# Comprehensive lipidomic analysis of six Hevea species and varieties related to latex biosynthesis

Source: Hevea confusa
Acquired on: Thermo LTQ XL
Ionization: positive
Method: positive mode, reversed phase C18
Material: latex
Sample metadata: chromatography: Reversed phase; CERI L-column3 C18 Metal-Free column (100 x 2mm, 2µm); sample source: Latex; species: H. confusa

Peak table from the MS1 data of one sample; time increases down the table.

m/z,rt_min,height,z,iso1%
341.1,26.24,8.1e3,-,-
221.1,26.30,8.3e3,-,-
921.8,26.30,6.3e3,-,-
763.3,26.30,6.2e3,-,-
793.2,26.57,5.6e3,-,-
299.1,26.57,5.1e3,-,-
764.7,26.64,9.1e3,-,-
768.7,26.70,7.4e3,-,-
950.8,26.84,6.9e3,-,-
928.2,26.91,7.5e3,-,-
1486.1,27.04,8.3e3,-,-
975.3,27.04,7.4e3,-,-
327.3,27.04,4.2e3,-,-
415.3,27.04,4.0e3,-,-
349.2,27.11,6.6e3,-,-
834.8,27.17,8.8e3,-,-
886.8,27.17,6.7e3,-,-
401.1,27.24,7.3e3,-,-
1146.6,27.24,4.9e3,-,-
209.1,27.31,6.4e3,-,-
523.5,27.37,8.8e3,-,-
549.5,27.37,6.4e3,-,-
699.6,27.37,5.9e3,-,-
926.8,27.51,8.5e3,-,-
1165.0,27.51,7.0e3,-,-
281.1,27.51,5.2e3,-,-
1340.1,27.58,8.4e3,-,-
331.2,27.58,6.2e3,-,-
299.0,27.58,5.6e3,-,-
986.9,27.58,5.4e3,-,-
639.2,27.58,5.1e3,-,-
888.8,27.64,8.3e3,1,77
702.6,27.64,6.7e3,-,-
415.2,27.64,5.7e3,-,-
341.1,27.71,9.1e3,-,-
1517.4,27.71,8.9e3,1,72
1517.2,27.71,8.6e3,1,75
793.2,27.78,7.1e3,-,-
565.5,27.78,3.1e3,-,-
677.6,27.85,7.0e3,-,-
